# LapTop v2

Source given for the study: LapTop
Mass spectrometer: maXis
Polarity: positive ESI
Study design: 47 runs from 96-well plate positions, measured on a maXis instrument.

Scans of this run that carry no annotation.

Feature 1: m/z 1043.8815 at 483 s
533.381 [100], 534.385 [42], 535.388 [13], 533.442 [7], 1041.639 [7], 1041.702 [7], 1040.737 [6], 531.365 [6], 565.406 [4], 1040.783 [4], 226.948 [4], 449.223 [4], 713.488 [4], 1040.675 [4], 559.249 [4], 421.233 [4], 559.390 [4], 969.668 [3]

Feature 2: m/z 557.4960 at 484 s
303.154 [100], 301.137 [90], 555.417 [84], 492.377 [60], 491.366 [50], 185.130 [48], 147.082 [45], 493.397 [45], 304.158 [45], 416.329 [44], 445.323 [41], 310.285 [37], 305.154 [36], 143.092 [35], 199.177 [35], 216.942 [35], 450.167 [35], 526.094 [35]

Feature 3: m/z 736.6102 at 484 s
733.495 [100], 733.535 [95], 533.382 [73], 734.493 [63], 233.075 [52], 421.236 [51], 482.311 [50], 734.983 [50], 493.313 [47], 296.012 [44], 320.249 [43], 378.245 [43], 255.178 [41], 637.472 [38], 107.090 [37], 547.381 [37], 667.474 [37], 429.282 [35]

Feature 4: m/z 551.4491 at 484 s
549.402 [100], 239.130 [42], 313.275 [42], 548.400 [40], 549.490 [37], 164.831 [30], 254.207 [30], 281.276 [29], 271.154 [28], 531.444 [27], 295.309 [27], 123.075 [26], 517.436 [26], 549.271 [26], 354.217 [26], 151.081 [25], 173.160 [25], 266.144 [24]

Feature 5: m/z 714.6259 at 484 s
262.253 [100], 263.259 [31], 534.484 [29], 711.526 [28], 517.491 [19], 712.509 [18], 516.482 [18], 504.481 [16], 623.464 [16], 245.227 [14], 431.268 [12], 433.217 [11], 629.409 [11], 642.488 [11], 518.491 [11], 211.098 [10], 233.221 [10], 343.221 [10]

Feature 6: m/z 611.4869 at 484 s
609.441 [100], 609.090 [89], 608.454 [55], 609.928 [51], 267.156 [40], 477.392 [33], 421.359 [30], 609.151 [28], 427.349 [27], 609.750 [27], 359.208 [26], 155.141 [25], 365.135 [24], 543.365 [22], 607.448 [22], 350.288 [21], 608.748 [21], 385.239 [20]

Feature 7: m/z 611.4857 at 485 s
609.090 [100], 609.427 [96], 608.749 [73], 608.451 [71], 169.086 [40], 411.369 [37], 609.915 [37], 359.216 [32], 604.071 [32], 605.452 [30], 528.989 [29], 608.348 [28], 609.774 [28], 515.334 [27], 419.304 [25], 441.296 [25], 157.121 [25], 469.349 [24]

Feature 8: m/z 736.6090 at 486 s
734.504 [100], 734.546 [88], 733.502 [70], 732.504 [53], 239.120 [51], 449.208 [48], 233.077 [46], 716.475 [42], 483.257 [40], 131.081 [40], 601.425 [40], 663.442 [39], 242.227 [38], 134.964 [36], 316.190 [36], 203.035 [35], 560.650 [34], 321.192 [33]

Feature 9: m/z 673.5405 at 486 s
417.224 [100], 261.147 [82], 317.171 [72], 671.488 [68], 671.448 [57], 419.237 [54], 359.220 [38], 418.223 [32], 199.095 [28], 391.210 [27], 335.220 [26], 318.177 [23], 265.957 [22], 531.414 [22], 589.414 [22], 519.406 [22], 533.381 [20], 657.450 [19]

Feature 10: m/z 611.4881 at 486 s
609.433 [100], 608.747 [97], 609.081 [82], 609.754 [47], 608.446 [30], 497.357 [29], 607.788 [28], 359.189 [27], 452.356 [23], 545.383 [22]

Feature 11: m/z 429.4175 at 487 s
411.364 [100], 159.119 [68], 175.112 [63], 147.117 [61], 109.100 [51], 157.101 [49], 171.119 [42], 133.103 [42], 393.354 [38], 107.086 [37], 163.110 [37], 143.084 [34], 145.100 [33], 211.148 [33], 105.069 [30], 225.160 [28], 412.367 [27], 158.108 [27]

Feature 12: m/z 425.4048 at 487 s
411.360 [100], 197.133 [86], 175.109 [64], 95.083 [49], 393.354 [43], 161.100 [40], 119.045 [37], 173.128 [37], 109.043 [36], 273.224 [36], 161.133 [35], 159.120 [34], 93.067 [33], 291.099 [33], 107.092 [33], 211.151 [33], 125.060 [32], 133.065 [31]

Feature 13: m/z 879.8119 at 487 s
451.355 [100], 452.358 [32], 469.364 [17], 877.577 [9], 876.591 [9], 453.354 [9], 875.613 [8], 226.953 [7], 470.372 [7], 876.607 [6], 599.431 [5], 808.623 [5], 875.568 [5], 621.411 [4], 815.131 [4], 861.597 [4], 453.405 [4], 465.382 [4]

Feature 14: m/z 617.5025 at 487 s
333.169 [100], 615.466 [90], 361.201 [76], 615.422 [73], 359.184 [47], 477.354 [47], 335.178 [39], 362.196 [35], 478.349 [30], 426.227 [26], 615.090 [26], 361.281 [24], 433.359 [24], 191.034 [24], 279.126 [24], 613.427 [24], 614.456 [24], 363.214 [23]

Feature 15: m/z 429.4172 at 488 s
175.114 [100], 105.070 [72], 159.115 [71], 131.085 [64], 411.361 [63], 412.366 [48], 229.155 [47], 213.165 [45], 215.145 [41], 155.086 [40], 157.101 [39], 135.116 [39], 145.101 [39], 107.084 [37], 109.103 [35], 203.153 [33], 96.095 [32], 163.109 [31]

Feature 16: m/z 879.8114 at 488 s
451.354 [100], 452.358 [40], 469.360 [15], 453.361 [10], 877.619 [8], 309.169 [7], 119.008 [7], 876.605 [6], 808.602 [6], 429.380 [6], 877.411 [6], 814.583 [6], 265.146 [6], 875.617 [5], 876.615 [5], 470.363 [5], 877.097 [5], 99.082 [4]

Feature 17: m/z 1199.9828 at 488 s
1197.850 [100], 226.951 [75], 619.453 [74], 423.207 [60], 424.238 [53], 457.306 [53], 455.190 [52], 679.467 [52], 889.618 [52], 1093.250 [52], 1197.743 [52], 142.938 [49], 537.274 [49], 645.457 [49], 1003.377 [49], 385.295 [48], 420.328 [48], 445.267 [48]

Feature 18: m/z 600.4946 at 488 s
173.154 [100], 317.170 [55], 598.432 [48], 185.136 [46], 318.177 [41], 369.262 [40], 429.272 [40], 333.170 [38], 597.420 [37], 598.274 [35], 597.907 [34], 598.415 [34], 343.183 [33], 345.202 [32], 597.374 [31], 598.453 [31], 233.115 [31], 371.244 [30]

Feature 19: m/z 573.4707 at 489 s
317.173 [100], 318.176 [23], 571.400 [7], 571.446 [6], 319.184 [5], 315.161 [5], 291.156 [4], 505.386 [4], 218.069 [3], 307.199 [3], 125.098 [3], 316.156 [3], 135.080 [3], 103.869 [2], 228.967 [2], 299.160 [2], 323.335 [2], 130.858 [2]

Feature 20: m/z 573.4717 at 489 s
317.173 [100], 318.177 [20], 315.159 [9], 319.182 [6], 291.201 [4], 570.449 [4], 571.389 [4], 571.454 [4], 444.323 [4], 261.099 [3], 264.202 [3], 395.360 [3], 377.316 [3], 497.283 [3], 65.940 [3], 181.051 [3], 193.085 [3], 275.181 [3]

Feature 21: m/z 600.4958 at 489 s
345.208 [100], 317.171 [61], 429.282 [59], 597.448 [49], 185.138 [42], 371.240 [41], 427.294 [40], 173.157 [38], 319.194 [36], 313.273 [34], 343.222 [34], 565.396 [34], 219.058 [33], 231.196 [33], 226.952 [32], 346.208 [32], 264.179 [30], 385.248 [28]

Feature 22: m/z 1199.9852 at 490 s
1197.842 [100], 912.565 [61], 618.425 [59], 324.721 [58], 815.502 [58], 740.463 [57], 277.183 [56], 634.385 [56], 633.845 [55], 768.543 [55], 277.153 [53], 357.208 [53], 623.380 [53], 265.961 [51], 466.890 [51], 599.313 [51], 646.473 [51], 251.097 [50]

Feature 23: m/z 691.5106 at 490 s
689.467 [100], 689.527 [35], 361.238 [24], 688.478 [17], 433.217 [15], 189.095 [12], 205.088 [12], 251.095 [11], 687.428 [11], 211.100 [11], 395.254 [11], 519.283 [11], 290.147 [10], 459.266 [10], 687.487 [10], 661.449 [9], 672.455 [9], 97.103 [8]

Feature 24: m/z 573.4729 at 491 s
317.173 [100], 318.176 [18], 315.152 [7], 571.398 [7], 319.187 [5], 435.303 [3], 203.149 [2]

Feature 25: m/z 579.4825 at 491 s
577.409 [100], 576.442 [32], 320.188 [29], 579.485 [28], 576.400 [27], 443.308 [26], 211.092 [24], 494.020 [24], 343.249 [23], 444.322 [23], 318.204 [22], 99.977 [22], 109.093 [21], 262.131 [21], 443.377 [20], 307.188 [19], 399.849 [19], 132.996 [19]

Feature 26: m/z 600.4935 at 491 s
317.174 [100], 345.204 [69], 173.155 [34], 429.293 [32], 597.448 [24], 597.404 [20], 185.132 [19], 598.438 [18], 117.095 [18], 346.220 [17], 115.112 [17], 331.250 [16], 343.224 [15], 225.075 [15], 315.171 [14], 289.234 [13], 441.302 [13], 175.073 [13]

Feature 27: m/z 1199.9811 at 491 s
1197.855 [100], 573.414 [86], 265.989 [70], 217.117 [56], 572.328 [51], 443.322 [50], 1100.772 [50], 545.417 [50], 991.689 [50], 409.248 [47], 987.067 [46], 369.148 [45], 650.260 [45], 1164.037 [45], 633.431 [44], 253.093 [43], 442.054 [43], 616.581 [43]

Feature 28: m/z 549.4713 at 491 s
547.397 [100], 123.040 [17], 197.154 [12], 199.032 [11], 263.162 [11], 505.333 [10], 248.203 [10], 291.163 [10], 197.012 [9], 167.101 [9], 181.078 [9], 207.130 [9], 211.067 [9], 305.155 [9], 287.798 [9], 291.191 [9], 213.161 [9], 292.179 [9]

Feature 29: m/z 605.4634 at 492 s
603.418 [100], 545.383 [82], 225.076 [80], 161.066 [71], 189.054 [60], 207.066 [60], 493.275 [52], 347.221 [46], 226.085 [38], 261.106 [38], 493.344 [36], 537.416 [34], 105.074 [32], 165.092 [31], 295.158 [30], 206.793 [29], 276.948 [29], 349.232 [29]

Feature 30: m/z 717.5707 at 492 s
715.481 [100], 715.515 [74], 561.413 [71], 433.213 [49], 714.490 [37], 219.059 [36], 461.273 [36], 361.255 [35], 714.535 [34], 463.291 [34], 677.457 [33], 459.250 [32], 277.137 [30], 402.230 [29], 603.422 [29], 649.453 [29], 650.427 [29], 438.050 [27]

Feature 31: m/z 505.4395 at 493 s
249.144 [100], 503.370 [54], 223.137 [49], 179.143 [45], 502.333 [42], 177.121 [40], 221.101 [39], 390.858 [38], 128.952 [37], 266.145 [37], 445.263 [37], 441.306 [36], 447.510 [36], 459.298 [36], 179.084 [35], 436.386 [35], 235.003 [33], 462.312 [33]

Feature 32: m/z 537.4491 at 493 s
535.399 [100], 471.376 [39], 133.098 [35], 283.268 [31], 198.964 [31], 252.261 [31], 472.387 [31], 263.201 [30], 237.102 [30], 242.098 [29], 336.821 [26], 535.498 [26], 85.086 [25], 287.113 [24], 477.424 [24], 137.963 [23], 207.205 [23], 283.820 [23]

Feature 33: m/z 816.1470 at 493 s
814.572 [100], 813.552 [4], 813.611 [4], 679.444 [3], 365.137 [3], 337.093 [3], 812.539 [3], 473.357 [3], 349.191 [3], 811.562 [3], 759.544 [2], 812.589 [2], 431.280 [2], 583.433 [2], 793.342 [2], 814.276 [2], 363.367 [2], 811.237 [2]

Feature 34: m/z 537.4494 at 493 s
535.398 [100], 447.338 [19], 472.376 [16], 215.793 [15], 128.060 [15], 226.947 [14], 270.323 [14], 526.584 [14], 252.268 [14], 494.246 [13], 197.978 [12], 145.064 [12], 535.454 [12], 268.818 [12], 338.883 [12], 473.245 [12], 222.090 [12], 469.372 [12]

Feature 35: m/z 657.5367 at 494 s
401.229 [100], 399.222 [52], 655.459 [47], 469.363 [29], 402.225 [28], 233.078 [27], 403.243 [26], 654.430 [23], 655.523 [23], 319.145 [22], 592.440 [20], 333.218 [19], 654.515 [19], 363.280 [18], 543.394 [17], 123.084 [17], 375.208 [17], 478.354 [17]

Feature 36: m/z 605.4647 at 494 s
603.426 [100], 225.074 [35], 319.148 [17], 546.371 [17], 545.390 [16], 189.054 [16], 179.069 [16], 602.394 [16], 207.075 [14], 535.396 [14], 151.109 [13], 512.344 [13], 447.275 [12], 537.409 [12], 119.973 [12], 538.402 [12], 199.096 [12], 543.283 [12]

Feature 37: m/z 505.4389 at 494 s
505.441 [100], 101.879 [83], 191.114 [70], 249.157 [70], 152.992 [68], 127.040 [66], 221.110 [66], 367.149 [62], 405.235 [58], 487.338 [58], 223.131 [55], 247.133 [54], 203.038 [52], 311.243 [52], 503.332 [52], 159.082 [51], 249.103 [51], 483.067 [51]

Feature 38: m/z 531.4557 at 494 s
275.161 [100], 529.427 [16], 529.364 [15], 215.172 [13], 261.143 [13], 531.457 [11], 528.428 [10], 276.164 [10], 250.162 [9], 251.119 [9], 301.215 [9], 529.379 [9], 153.100 [9], 145.098 [8], 207.804 [8], 108.088 [8], 277.165 [8], 415.235 [7]

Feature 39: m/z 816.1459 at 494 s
814.573 [100], 813.629 [10], 813.555 [8], 812.548 [3], 814.049 [3], 366.135 [3], 812.468 [2], 640.465 [2], 679.447 [2], 151.114 [2], 209.116 [2], 302.213 [2], 573.404 [2], 365.141 [2], 805.634 [2], 362.924 [2], 517.352 [2], 607.497 [2]

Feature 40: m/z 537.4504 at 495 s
535.425 [100], 369.223 [23], 285.198 [14], 224.896 [12], 518.410 [12], 108.096 [12], 534.185 [12], 265.986 [12], 458.074 [11], 233.959 [11], 490.365 [11], 197.985 [11], 297.305 [11], 158.972 [11], 475.438 [10], 225.078 [10], 225.119 [9], 431.343 [9]

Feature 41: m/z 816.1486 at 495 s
814.612 [100], 813.620 [11], 693.497 [6], 305.157 [5], 226.962 [4], 265.982 [4], 812.609 [4], 813.426 [4], 158.972 [4], 811.915 [4], 130.011 [4], 277.161 [3], 575.388 [3], 785.103 [3], 385.225 [3], 418.317 [3], 605.469 [3], 813.515 [3]

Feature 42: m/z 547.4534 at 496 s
265.153 [100], 335.199 [93], 510.660 [93], 545.413 [92], 118.977 [87], 245.192 [85], 291.209 [85], 318.028 [84], 292.231 [79], 193.227 [77], 447.348 [77], 528.474 [77], 157.087 [75], 163.080 [75], 247.962 [75], 262.157 [75], 267.136 [75], 358.264 [75]

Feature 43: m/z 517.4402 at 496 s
233.128 [100], 234.131 [18], 235.150 [6], 133.111 [6], 244.079 [5], 251.136 [4], 515.377 [4], 165.129 [4], 149.104 [4], 105.076 [4], 501.347 [4], 241.204 [4], 262.167 [4], 204.220 [3], 82.060 [3], 379.900 [3], 461.288 [3], 156.876 [3]

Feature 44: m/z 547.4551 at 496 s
545.444 [100], 291.206 [62], 261.157 [61], 88.886 [46], 219.144 [42], 486.046 [39], 544.381 [38], 459.850 [36], 487.780 [36], 289.187 [35], 319.253 [35], 543.245 [35], 221.166 [35], 331.201 [35], 390.264 [35], 96.095 [34], 122.100 [34], 337.105 [34]

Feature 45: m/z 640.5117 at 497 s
638.480 [100], 637.486 [83], 537.424 [58], 209.085 [47], 573.444 [41], 638.970 [41], 451.369 [40], 123.121 [36], 272.220 [34], 626.951 [34], 608.467 [33], 637.566 [33], 97.108 [32], 194.900 [32], 185.145 [32], 632.582 [31], 487.393 [31], 509.847 [31]

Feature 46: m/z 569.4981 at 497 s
317.187 [100], 567.456 [36], 158.972 [21], 313.213 [18], 315.182 [16], 247.099 [14], 566.454 [14], 111.054 [14], 215.206 [13], 282.286 [13], 293.225 [13], 335.260 [12], 142.945 [12], 298.956 [12], 204.050 [12], 226.962 [11], 241.204 [11], 402.079 [11]

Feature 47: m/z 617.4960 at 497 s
615.452 [100], 333.181 [68], 335.202 [35], 547.427 [33], 331.183 [29], 359.239 [28], 242.974 [27], 240.968 [26], 363.268 [25], 303.166 [24], 235.102 [23], 411.167 [23], 336.200 [22], 532.422 [21], 614.489 [20], 433.348 [19], 577.348 [19], 375.340 [18]

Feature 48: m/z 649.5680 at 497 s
647.486 [100], 391.257 [27], 211.106 [18], 631.470 [18], 107.091 [15], 219.073 [14], 646.494 [14], 147.093 [12], 168.945 [12], 139.089 [12], 207.144 [12], 233.128 [12], 547.459 [12], 229.165 [11], 378.255 [11], 393.278 [11], 434.346 [11], 647.799 [11]

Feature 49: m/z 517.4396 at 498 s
233.115 [100], 235.128 [52], 234.118 [20], 515.187 [10], 72.072 [9], 193.091 [9], 515.372 [9], 91.057 [9], 72.949 [8], 264.124 [8], 123.119 [8], 171.112 [8], 134.108 [8], 197.117 [8], 89.004 [7], 128.954 [7], 231.089 [7], 219.881 [7]

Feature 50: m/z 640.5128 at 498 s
638.461 [100], 637.448 [85], 209.080 [49], 537.392 [37], 611.938 [36], 637.532 [34], 351.707 [33], 126.136 [30], 622.907 [29], 520.440 [28], 637.930 [28], 277.219 [28], 419.366 [28], 467.336 [28], 541.517 [28], 385.154 [27], 486.012 [27], 529.347 [27]

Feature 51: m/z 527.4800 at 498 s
525.394 [100], 274.156 [82], 148.080 [77], 457.329 [74], 191.182 [68], 458.337 [65], 525.308 [64], 473.278 [61], 143.088 [60], 463.389 [60], 158.959 [52], 474.339 [52], 462.371 [51], 201.034 [48], 105.064 [47], 325.129 [47], 262.034 [45], 402.042 [45]

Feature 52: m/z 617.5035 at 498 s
333.166 [100], 614.477 [42], 615.420 [35], 334.168 [35], 409.150 [32], 315.158 [31], 361.213 [28], 206.047 [27], 335.181 [27], 362.200 [25], 579.347 [25], 240.957 [23], 351.316 [23], 175.144 [21], 206.984 [20], 276.161 [20], 544.368 [19], 586.414 [19]

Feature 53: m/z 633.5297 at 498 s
631.428 [100], 377.222 [56], 226.947 [48], 347.221 [43], 457.331 [34], 268.156 [33], 321.209 [30], 630.465 [30], 140.132 [30], 378.237 [30], 630.998 [30], 320.190 [29], 211.098 [28], 631.522 [28], 471.217 [28], 238.113 [26], 293.176 [26], 325.179 [26]

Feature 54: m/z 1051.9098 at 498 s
537.395 [100], 538.396 [45], 539.397 [15], 540.391 [12], 1047.737 [7], 1049.748 [6], 557.401 [5], 158.958 [5], 535.395 [5], 249.144 [5], 519.407 [4], 640.957 [4], 397.188 [3], 403.015 [3], 727.437 [3], 798.469 [3], 389.263 [3], 955.005 [3]

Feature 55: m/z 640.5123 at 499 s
637.483 [100], 637.448 [76], 637.468 [59], 638.458 [51], 638.423 [47], 385.228 [45], 631.955 [32], 211.093 [32], 575.423 [29]

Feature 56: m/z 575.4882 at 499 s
319.187 [100], 573.420 [38], 320.193 [29], 240.949 [12], 261.107 [11], 317.172 [10], 209.115 [10], 573.503 [10], 75.925 [9], 140.976 [9], 91.052 [8], 383.371 [8], 439.860 [8], 214.046 [8], 266.153 [8], 535.374 [8], 292.154 [8], 233.080 [8]

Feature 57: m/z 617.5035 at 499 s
333.168 [100], 615.420 [18], 334.175 [14], 331.149 [13], 242.957 [10], 233.079 [10], 614.455 [10], 362.198 [9], 307.189 [9], 417.335 [9], 261.148 [9], 520.407 [8], 234.081 [8], 430.341 [8], 337.119 [8], 304.154 [8], 553.548 [8], 482.322 [7]

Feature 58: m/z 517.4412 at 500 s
233.114 [100], 407.242 [11], 235.135 [10], 261.149 [9], 433.337 [9], 182.101 [8], 337.104 [8], 395.255 [8], 234.116 [8], 151.037 [7], 249.132 [7], 217.112 [7], 324.809 [7], 344.225 [7], 236.125 [7], 453.341 [7], 515.369 [7], 85.085 [7]

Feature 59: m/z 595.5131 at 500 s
593.419 [100], 592.478 [28], 592.405 [27], 313.201 [23], 453.794 [19], 458.355 [19], 215.188 [17], 327.211 [16], 365.126 [16], 453.391 [16], 551.678 [16], 133.104 [15], 110.985 [15], 235.954 [15], 341.209 [15], 177.128 [15], 317.177 [15], 575.403 [15]

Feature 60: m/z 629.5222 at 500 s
627.434 [100], 345.204 [46], 173.152 [38], 243.181 [36], 594.417 [35], 347.220 [34], 627.936 [33], 626.431 [31], 377.229 [28], 543.387 [25], 626.513 [24], 369.277 [23], 544.384 [22], 231.092 [21], 488.834 [21], 371.228 [21], 515.858 [21], 117.119 [20]

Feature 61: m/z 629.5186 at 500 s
173.153 [100], 627.469 [93], 377.227 [44], 427.302 [41], 561.416 [41], 609.082 [40], 375.210 [37], 115.109 [35], 471.363 [34], 226.947 [32], 231.200 [32], 429.286 [30], 445.299 [29], 232.197 [28], 371.255 [28], 313.203 [27], 563.419 [26], 321.195 [26]

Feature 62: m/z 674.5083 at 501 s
640.442 [100], 640.946 [60], 641.448 [32], 671.449 [28], 671.492 [23], 672.508 [18], 417.226 [16], 672.446 [12], 537.393 [11], 641.936 [10], 365.148 [9], 538.404 [8], 615.419 [7], 317.169 [7], 223.099 [7], 431.353 [5], 363.196 [5], 375.229 [5]

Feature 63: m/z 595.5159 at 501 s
593.431 [100], 592.422 [57], 341.209 [51], 527.454 [45], 189.046 [38], 93.077 [38], 539.404 [38], 132.064 [37], 573.316 [37], 568.423 [37], 519.292 [35], 461.336 [33], 243.091 [33], 315.156 [32], 343.188 [32], 275.282 [31], 326.198 [31], 587.405 [31]

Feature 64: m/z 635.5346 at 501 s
633.464 [100], 211.093 [38], 632.468 [32], 363.217 [29], 616.425 [27], 377.224 [26], 337.109 [23], 389.250 [23], 617.473 [22], 617.434 [22], 632.941 [21], 581.406 [20], 632.425 [20], 209.082 [20], 362.932 [20], 158.964 [19], 322.213 [19], 385.255 [19]

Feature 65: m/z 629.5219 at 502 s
173.152 [100], 627.474 [85], 231.194 [82], 345.205 [65], 371.235 [48], 214.154 [43], 319.198 [41], 626.433 [39], 348.251 [38], 625.927 [38], 561.403 [37], 429.284 [36], 115.111 [35], 361.198 [33], 594.401 [32], 117.092 [31], 387.270 [30], 545.361 [30]

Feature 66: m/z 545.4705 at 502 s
261.148 [100], 262.149 [24], 543.410 [23], 289.171 [22], 543.369 [16], 337.113 [15], 258.150 [15], 177.128 [14], 235.903 [14], 309.985 [14], 151.152 [14], 229.199 [14], 343.249 [14], 441.335 [14], 175.107 [13], 121.102 [13], 175.144 [13], 389.302 [13]

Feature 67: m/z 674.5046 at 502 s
640.447 [100], 640.947 [63], 641.447 [23], 672.509 [9], 417.227 [8], 365.129 [8], 671.492 [8], 671.501 [8], 641.948 [6], 377.231 [5], 158.963 [5], 639.436 [5], 641.055 [5], 265.969 [5], 471.349 [5], 389.218 [4], 491.375 [4], 251.128 [4]

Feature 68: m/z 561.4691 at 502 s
559.395 [100], 305.169 [64], 303.154 [32], 277.148 [27], 303.191 [25], 306.180 [24], 413.251 [24], 455.351 [24], 119.088 [23], 182.085 [23], 504.385 [23], 545.411 [23], 558.436 [23], 210.155 [21], 491.372 [21], 145.100 [20], 331.191 [20], 341.196 [18]

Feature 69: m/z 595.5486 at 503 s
593.437 [100], 313.204 [60], 315.161 [48], 193.101 [42], 525.333 [42], 255.143 [39], 559.378 [39], 470.328 [37], 457.343 [36], 469.242 [36], 262.160 [36], 591.379 [35], 187.165 [34], 226.758 [34], 275.173 [34], 297.173 [34], 249.910 [34], 413.025 [34]

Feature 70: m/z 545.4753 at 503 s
261.147 [100], 262.149 [31], 543.447 [13], 289.171 [9], 543.401 [8], 222.196 [7], 354.274 [7], 157.099 [6], 119.090 [6], 305.140 [6], 152.075 [6], 249.156 [6], 464.061 [6], 384.814 [6], 232.219 [6], 152.053 [5], 258.041 [5], 387.248 [5]

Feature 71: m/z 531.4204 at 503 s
247.127 [100], 105.078 [85], 529.418 [68], 392.679 [66], 293.179 [63], 307.029 [61], 233.120 [57], 273.164 [57], 528.535 [56], 158.960 [54], 263.090 [54], 450.260 [54], 277.182 [53], 473.395 [53], 402.305 [52], 403.219 [52], 487.358 [52], 235.129 [51]

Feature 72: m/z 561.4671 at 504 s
559.401 [100], 277.140 [72], 491.380 [47], 302.171 [32], 306.174 [31], 261.156 [30], 444.875 [29], 282.284 [28], 251.169 [28], 403.682 [27], 303.158 [26], 273.171 [26], 247.167 [25], 305.172 [25], 310.166 [24], 559.258 [24], 148.116 [23], 160.009 [23]

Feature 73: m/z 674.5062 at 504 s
640.441 [100], 640.944 [68], 417.226 [47], 671.504 [35], 672.491 [24], 641.457 [23], 641.943 [23], 672.501 [18], 671.454 [18], 305.177 [12], 672.997 [12], 377.229 [11], 416.209 [11], 672.951 [11], 359.220 [10], 265.962 [10], 617.507 [10], 365.137 [10]

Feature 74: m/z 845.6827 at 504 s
843.588 [100], 844.092 [63], 842.586 [29], 815.571 [23], 786.561 [21], 615.444 [21], 827.584 [21], 588.350 [20], 842.665 [20], 705.516 [20], 843.080 [18], 661.109 [18], 585.328 [17], 589.967 [17], 822.570 [17], 142.950 [16], 777.586 [16], 841.563 [16]
